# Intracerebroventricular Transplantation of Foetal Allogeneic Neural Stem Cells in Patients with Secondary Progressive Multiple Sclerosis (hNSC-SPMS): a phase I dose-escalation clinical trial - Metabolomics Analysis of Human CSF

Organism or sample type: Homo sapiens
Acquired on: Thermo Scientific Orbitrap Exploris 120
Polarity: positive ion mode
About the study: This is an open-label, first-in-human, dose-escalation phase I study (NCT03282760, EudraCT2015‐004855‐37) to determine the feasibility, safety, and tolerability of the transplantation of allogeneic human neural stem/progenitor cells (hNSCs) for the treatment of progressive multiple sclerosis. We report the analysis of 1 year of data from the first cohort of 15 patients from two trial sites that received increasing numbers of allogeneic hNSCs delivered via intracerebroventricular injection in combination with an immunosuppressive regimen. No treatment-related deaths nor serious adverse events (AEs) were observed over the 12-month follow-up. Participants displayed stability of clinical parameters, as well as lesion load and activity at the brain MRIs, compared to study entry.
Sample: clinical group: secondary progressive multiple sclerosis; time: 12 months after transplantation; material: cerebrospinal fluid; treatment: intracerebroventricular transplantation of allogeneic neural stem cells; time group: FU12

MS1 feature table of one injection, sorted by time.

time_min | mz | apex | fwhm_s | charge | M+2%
3.87 | 108.0231 | 4.3e5 | 6 | - | -
3.87 | 300.0552 | 3.4e5 | 4 | - | -
3.87 | 133.0329 | 2.1e5 | 2 | - | -
3.87 | 101.0115 | 1.9e5 | 2 | - | -
3.87 | 117.0244 | 1.7e5 | 6 | - | -
3.87 | 127.9722 | 1.7e5 | 4 | - | -
3.87 | 150.9881 | 1.2e5 | 2 | - | -
3.87 | 203.0811 | 2.5e5 | 4 | - | -
3.87 | 193.9891 | 2.4e5 | 6 | - | -
3.87 | 131.0234 | 1.6e5 | 6 | - | -
3.87 | 249.5929 | 1.2e5 | 5 | - | -
3.88 | 107.5176 | 2.0e5 | 6 | - | -
3.88 | 595.1559 | 2.1e5 | 22 | - | -
3.88 | 97.9690 | 1.5e5 | 4 | - | -
3.88 | 165.9942 | 1.2e5 | 7 | - | -
3.88 | 224.0670 | 1.0e5 | 4 | - | -
3.89 | 327.2531 | 1.6e5 | 12 | - | -
3.89 | 213.9829 | 1.5e5 | 2 | - | -
3.89 | 247.4679 | 1.3e5 | 2 | - | -
3.89 | 224.9918 | 1.2e5 | 4 | - | -
3.89 | 119.0295 | 4.7e5 | 2 | - | -
3.89 | 318.8867 | 4.0e5 | 3 | - | -
3.89 | 891.3793 | 2.4e5 | 3 | 3 | -
3.89 | 110.0089 | 1.9e5 | 3 | - | -
3.90 | 174.9534 | 5.2e5 | 3 | - | -
3.90 | 835.7937 | 3.1e5 | 4 | - | -
3.90 | 594.1584 | 2.7e5 | 25 | - | -
3.90 | 138.4800 | 2.7e5 | 6 | - | -
3.90 | 836.1043 | 2.6e5 | 2 | - | -
3.90 | 742.1987 | 2.1e5 | 2 | 1 | -
3.90 | 834.7935 | 2.0e5 | 2 | - | -
3.90 | 702.2142 | 1.1e5 | 2 | - | -
3.90 | 955.1208 | 3.7e5 | 3 | - | -
3.90 | 836.0441 | 3.0e5 | 2 | - | -
3.90 | 891.5133 | 2.7e5 | 3 | - | -
3.90 | 834.9194 | 2.1e5 | 4 | - | -
3.90 | 786.9241 | 2.1e5 | 2 | - | -
3.90 | 131.9299 | 1.8e5 | 3 | - | -
3.90 | 199.0294 | 1.3e5 | 14 | - | -
3.90 | 277.8600 | 1.1e5 | 2 | - | -
3.90 | 101.0116 | 9.4e4 | 3 | - | -
3.91 | 835.8574 | 4.1e5 | 2 | - | -
3.91 | 835.9193 | 2.9e5 | 3 | - | -
3.91 | 787.1588 | 1.9e5 | 2 | - | -
3.91 | 947.6878 | 7.8e4 | 3 | - | -
3.91 | 890.8477 | 2.5e5 | 2 | - | -
3.92 | 786.9831 | 4.2e5 | 3 | - | -
3.92 | 786.7475 | 2.6e5 | 4 | - | -
3.92 | 786.8071 | 2.5e5 | 4 | - | -
3.92 | 890.4458 | 2.1e5 | 3 | - | -
3.92 | 891.5796 | 4.0e5 | 3 | - | -
3.92 | 955.1922 | 3.1e5 | 5 | - | -
3.92 | 954.1209 | 3.1e5 | 3 | - | -
3.92 | 835.9818 | 2.5e5 | 7 | - | -
3.92 | 891.7796 | 2.4e5 | 3 | - | -
3.92 | 282.9104 | 2.3e5 | 5 | - | -
3.92 | 136.0619 | 8.9e4 | 2 | - | -
3.92 | 955.0494 | 2.9e5 | 4 | 2 | -
3.92 | 835.0446 | 2.7e5 | 2 | - | -
3.92 | 890.6465 | 2.7e5 | 2 | - | -
3.92 | 955.2638 | 2.6e5 | 3 | - | -
3.92 | 954.1923 | 1.8e5 | 2 | - | -
3.92 | 103.0110 | 1.5e5 | 2 | - | -
3.93 | 955.3347 | 3.3e5 | 3 | - | -
3.93 | 890.5782 | 2.5e5 | 2 | - | -
3.93 | 785.9242 | 2.4e5 | 3 | - | -
3.93 | 786.6307 | 1.3e5 | 2 | - | -
3.93 | 112.5198 | 4.3e5 | 6 | - | -
3.93 | 834.9826 | 3.4e5 | 2 | - | -
3.93 | 147.9837 | 1.1e5 | 6 | - | -
3.93 | 213.0113 | 6.6e4 | 2 | - | -
3.94 | 834.8566 | 1.9e5 | 6 | - | -
3.94 | 835.7313 | 2.1e5 | 4 | - | -
3.94 | 891.3140 | 1.8e5 | 3 | 3 | -
3.94 | 190.0714 | 1.1e5 | 16 | - | -
3.94 | 107.5175 | 7.3e4 | 2 | - | -
3.95 | 890.7138 | 1.9e5 | 3 | - | -
3.95 | 140.0683 | 1.8e5 | 12 | - | -
3.95 | 108.5177 | 1.1e5 | 9 | - | -
3.95 | 164.9814 | 7.8e4 | 1 | - | -
3.95 | 127.9723 | 7.2e4 | 3 | - | -
3.95 | 649.1251 | 6.7e4 | 2 | - | -
3.95 | 259.8943 | 6.3e4 | 1 | - | -
3.95 | 610.1846 | 1.0e5 | 6 | - | -
3.96 | 891.8457 | 1.5e5 | 3 | - | -
3.96 | 785.8660 | 1.4e5 | 4 | - | -
3.96 | 836.0429 | 1.1e5 | 2 | - | -
3.96 | 98.0162 | 1.1e5 | 3 | - | -
3.96 | 703.2146 | 7.8e4 | 6 | - | -
3.96 | 631.1930 | 7.0e4 | 9 | - | -
3.97 | 115.5221 | 9.6e4 | 3 | - | -
3.97 | 101.0114 | 7.7e4 | 3 | - | -
3.97 | 702.2140 | 1.2e5 | 17 | - | -
3.97 | 340.2847 | 6.9e4 | 15 | - | -
3.97 | 249.5929 | 6.9e4 | 2 | - | -
3.97 | 119.5155 | 6.6e4 | 2 | - | -
3.97 | 576.1060 | 5.2e4 | 4 | - | -
3.97 | 836.1706 | 1.9e5 | 2 | - | -
3.97 | 890.3801 | 1.8e5 | 3 | - | -
3.97 | 83.0377 | 9.0e4 | 4 | - | -
3.97 | 535.1704 | 7.0e4 | 13 | - | -
3.98 | 955.3376 | 1.5e5 | 2 | - | -
3.98 | 955.4775 | 1.2e5 | 4 | - | -
3.98 | 539.1469 | 8.0e4 | 8 | - | -
3.98 | 261.4654 | 6.7e4 | 2 | - | -
3.98 | 890.5125 | 1.4e5 | 3 | - | -
3.98 | 743.1512 | 1.2e5 | 2 | - | -
3.98 | 786.6890 | 1.1e5 | 1 | - | -
3.98 | 199.1805 | 1.1e5 | 7 | - | -
3.98 | 596.1560 | 7.9e4 | 8 | - | -
3.98 | 503.1078 | 7.0e4 | 9 | - | -
3.98 | 120.5258 | 6.9e4 | 2 | - | -
3.98 | 338.3419 | 6.6e4 | 14 | - | -
3.98 | 890.8467 | 5.5e4 | 3 | - | -
3.99 | 954.3361 | 8.8e4 | 2 | - | -
3.99 | 248.1477 | 8.7e4 | 2 | - | -
3.99 | 741.1963 | 6.9e4 | 7 | - | -
3.99 | 890.4467 | 1.4e5 | 3 | - | -
3.99 | 132.0353 | 1.0e5 | 4 | - | -
3.99 | 954.4072 | 8.4e4 | 3 | 2 | -
3.99 | 612.1689 | 5.6e4 | 7 | - | -
3.99 | 829.4784 | 5.5e4 | 1 | - | -
4.00 | 954.1918 | 1.1e5 | 4 | - | -
4.00 | 101.0116 | 7.3e4 | 3 | - | -
4.00 | 185.9888 | 4.4e4 | 2 | - | -
4.00 | 834.9192 | 1.5e5 | 1 | - | -
4.00 | 123.0405 | 1.1e5 | 12 | - | -
4.00 | 94.0035 | 8.4e4 | 11 | - | -
4.00 | 91.0087 | 6.8e4 | 6 | - | -
4.00 | 649.1245 | 6.3e4 | 4 | - | -
4.00 | 143.9969 | 6.2e4 | 4 | - | -
4.01 | 157.0132 | 6.1e4 | 1 | - | -
4.01 | 115.5163 | 5.8e4 | 4 | - | -
4.01 | 835.1673 | 5.0e4 | 2 | - | -
4.01 | 636.1486 | 4.5e4 | 3 | - | -
4.01 | 193.9773 | 6.7e4 | 7 | - | -
4.01 | 102.5529 | 4.4e4 | 2 | - | -
4.01 | 890.6468 | 7.4e4 | 2 | - | -
4.01 | 331.9155 | 4.0e4 | 2 | - | -
4.02 | 836.0447 | 6.6e4 | 3 | - | -
4.02 | 131.0222 | 5.1e4 | 1 | - | -
4.02 | 299.9128 | 5.0e4 | 2 | - | -
4.02 | 241.8839 | 4.9e4 | 1 | - | -
4.02 | 107.5175 | 5.4e4 | 9 | - | -
4.02 | 104.0306 | 5.4e4 | 5 | - | -
4.03 | 113.5175 | 2.0e5 | 17 | - | -
4.03 | 834.7953 | 1.1e5 | 2 | - | -
4.03 | 891.8454 | 9.8e4 | 3 | - | -
4.03 | 166.9907 | 5.2e4 | 6 | - | -
4.03 | 113.0711 | 4.4e4 | 6 | - | -
4.03 | 251.9346 | 3.7e4 | 4 | - | -
4.04 | 93.0042 | 2.0e5 | 14 | - | -
4.04 | 102.0096 | 1.2e5 | 14 | - | -
4.04 | 120.0251 | 6.1e4 | 3 | - | -
4.04 | 159.0062 | 4.4e4 | 9 | - | -
4.04 | 147.9705 | 7.0e4 | 10 | - | -
4.04 | 160.9644 | 4.5e4 | 3 | - | -
4.04 | 103.0110 | 4.2e4 | 4 | - | -
4.04 | 191.0012 | 4.2e4 | 4 | - | -
4.04 | 707.1698 | 3.7e4 | 6 | - | -
4.05 | 98.0161 | 5.7e4 | 2 | - | -
4.05 | 576.1060 | 3.9e4 | 4 | - | -
4.05 | 155.9873 | 3.6e4 | 4 | - | -
4.06 | 83.0389 | 4.4e4 | 1 | - | -
4.06 | 271.9166 | 4.3e4 | 7 | - | -
4.06 | 257.2669 | 3.6e4 | 2 | - | -
4.06 | 145.0353 | 3.1e5 | 27 | - | -
4.06 | 242.9825 | 5.4e4 | 6 | - | -
4.06 | 165.9941 | 4.1e4 | 7 | - | -
4.06 | 744.6807 | 5.3e4 | 2 | - | -
4.06 | 200.9911 | 4.7e4 | 4 | - | -
4.06 | 125.5356 | 4.5e4 | 2 | - | -
4.06 | 129.9790 | 4.5e4 | 4 | - | -
4.06 | 92.5036 | 4.2e4 | 2 | - | -
4.06 | 241.0743 | 4.0e4 | 2 | - | -
4.06 | 99.0443 | 3.9e4 | 3 | - | -
4.06 | 95.0030 | 3.8e4 | 2 | - | -
4.07 | 304.8916 | 6.2e4 | 21 | - | -
4.07 | 247.9434 | 5.3e4 | 6 | - | -
4.07 | 103.0392 | 4.2e4 | 4 | - | -
4.07 | 102.5529 | 4.6e4 | 10 | - | -
4.07 | 201.9835 | 4.5e4 | 13 | - | -
4.07 | 343.2480 | 4.3e4 | 25 | - | -
4.07 | 142.9619 | 4.1e4 | 13 | - | -
4.07 | 187.9583 | 3.6e4 | 2 | - | -
4.08 | 98.0162 | 5.2e4 | 2 | - | -
4.08 | 101.0110 | 4.3e4 | 4 | - | -
4.08 | 119.5169 | 3.6e4 | 2 | - | -
4.08 | 112.5197 | 1.7e5 | 2 | - | -
4.08 | 557.1734 | 7.2e4 | 19 | - | -
4.08 | 120.0890 | 4.0e4 | 2 | - | -
4.08 | 224.9918 | 3.7e4 | 7 | - | -
4.09 | 562.1296 | 4.6e4 | 6 | - | -
4.09 | 100.1123 | 4.2e4 | 8 | - | -
4.09 | 296.5381 | 4.6e4 | 4 | - | -
4.09 | 96.5150 | 4.1e4 | 4 | - | -
4.10 | 104.0084 | 5.5e4 | 5 | - | -
4.10 | 83.0388 | 3.9e4 | 3 | - | -
4.10 | 109.5155 | 3.7e4 | 3 | - | -
4.10 | 119.0294 | 7.1e4 | 1 | - | -
4.10 | 101.0115 | 6.8e4 | 4 | - | -
4.10 | 149.9560 | 4.0e4 | 3 | - | -
4.10 | 120.0256 | 3.8e4 | 6 | - | -
4.10 | 427.2205 | 3.6e4 | 6 | - | -
4.10 | 331.9157 | 4.1e4 | 5 | - | -
4.10 | 172.9957 | 3.9e4 | 5 | - | -
4.11 | 115.9642 | 3.4e5 | 15 | - | -
4.11 | 249.9572 | 6.3e4 | 2 | - | -
4.11 | 110.0088 | 6.3e4 | 2 | - | -
4.11 | 294.8629 | 4.7e4 | 14 | - | -
4.11 | 125.5296 | 4.0e4 | 11 | - | -
4.11 | 117.0246 | 3.7e4 | 4 | - | -
4.12 | 241.0743 | 3.9e4 | 21 | - | -
4.12 | 370.3548 | 3.8e4 | 2 | - | -
4.12 | 169.9976 | 6.3e4 | 19 | - | -
4.12 | 742.1965 | 3.8e4 | 21 | - | -
4.13 | 112.5198 | 1.3e5 | 4 | - | -
4.13 | 227.9828 | 9.2e4 | 23 | - | -
4.13 | 181.9959 | 6.0e4 | 3 | - | -
4.13 | 200.9911 | 5.1e4 | 3 | - | -
4.14 | 430.0886 | 3.9e4 | 37 | - | -
4.14 | 173.9886 | 7.9e4 | 13 | - | -
4.14 | 172.9958 | 4.3e4 | 4 | - | -
4.14 | 156.1019 | 3.9e4 | 2 | - | -
4.15 | 217.9984 | 4.5e4 | 14 | - | -
4.15 | 197.9924 | 5.3e4 | 20 | - | -
4.16 | 449.1140 | 3.9e4 | 7 | - | -
4.16 | 191.0011 | 4.6e4 | 4 | - | -
4.16 | 89.0109 | 4.2e4 | 2 | - | -
4.16 | 110.0087 | 4.1e4 | 5 | - | -
4.16 | 183.1015 | 4.1e4 | 3 | - | -
4.16 | 117.9347 | 3.9e4 | 29 | - | -
4.18 | 101.0113 | 5.9e4 | 3 | - | -
4.18 | 298.0861 | 4.0e4 | 12 | - | -
4.19 | 187.9595 | 3.6e4 | 10 | - | -
4.19 | 112.0210 | 3.9e4 | 6 | - | -
4.20 | 200.9911 | 3.6e4 | 4 | - | -
4.22 | 116.9621 | 5.2e4 | 30 | - | -
4.22 | 296.5379 | 3.8e4 | 2 | - | -
4.23 | 112.5197 | 1.1e5 | 2 | - | -
4.25 | 112.5197 | 1.0e5 | 2 | - | -
4.25 | 333.0473 | 3.7e4 | 3 | - | -
4.26 | 172.9962 | 4.1e4 | 8 | - | -
4.26 | 120.5257 | 4.1e4 | 15 | - | -
4.26 | 200.9913 | 3.9e4 | 7 | - | -
4.27 | 119.0295 | 5.7e4 | 8 | - | -
4.28 | 98.0162 | 3.7e4 | 3 | - | -
4.30 | 333.0473 | 4.0e4 | 7 | - | -
4.30 | 112.5197 | 7.7e4 | 2 | - | -
4.33 | 114.0173 | 6.5e4 | 3 | - | -
4.33 | 74.0601 | 3.6e4 | 11 | - | -
4.33 | 112.5196 | 8.3e4 | 2 | - | -
4.34 | 102.5529 | 3.6e4 | 8 | - | -
4.35 | 101.0110 | 3.7e4 | 19 | - | -
4.36 | 83.0389 | 3.7e4 | 5 | - | -
4.38 | 112.5197 | 7.0e4 | 5 | - | -
4.38 | 239.2006 | 3.8e4 | 13 | - | -
4.39 | 113.5175 | 3.7e4 | 4 | - | -
4.41 | 109.5155 | 3.7e4 | 18 | - | -
4.42 | 102.5530 | 4.5e4 | 4 | - | -
4.42 | 333.0473 | 3.6e4 | 4 | - | -
4.43 | 112.5198 | 6.3e4 | 8 | - | -
4.45 | 71.0291 | 3.7e4 | 9 | - | -
4.50 | 183.9879 | 4.7e4 | 2 | - | -
4.51 | 102.5094 | 5.6e4 | 5 | - | -
4.52 | 183.9882 | 4.5e4 | 4 | - | -
4.57 | 119.0138 | 4.0e4 | 5 | - | -
4.57 | 100.5130 | 3.7e4 | 4 | - | -
4.58 | 249.9572 | 3.6e4 | 14 | - | -
4.60 | 187.9594 | 3.7e4 | 8 | - | -
4.60 | 88.0043 | 3.9e4 | 6 | - | -
4.62 | 101.0117 | 4.8e4 | 16 | - | -
4.64 | 183.9884 | 4.9e4 | 9 | - | -
4.66 | 110.5218 | 1.4e5 | 2 | - | -
4.66 | 83.0388 | 3.6e4 | 6 | - | -
4.68 | 187.9593 | 3.9e4 | 2 | - | -
4.72 | 183.9883 | 4.5e4 | 5 | - | -
4.78 | 110.5219 | 1.2e5 | 5 | - | -
4.81 | 109.5155 | 4.3e4 | 19 | - | -
4.81 | 183.9881 | 4.4e4 | 2 | - | -
4.83 | 110.5219 | 1.1e5 | 4 | - | -
4.84 | 187.9593 | 3.7e4 | 8 | - | -
4.84 | 183.9879 | 3.6e4 | 2 | - | -
4.86 | 183.9881 | 4.5e4 | 2 | - | -
4.90 | 110.5218 | 9.5e4 | 2 | - | -
4.91 | 183.9883 | 4.5e4 | 5 | - | -
4.92 | 110.5218 | 1.0e5 | 2 | - | -
4.92 | 119.0295 | 4.2e4 | 14 | - | -
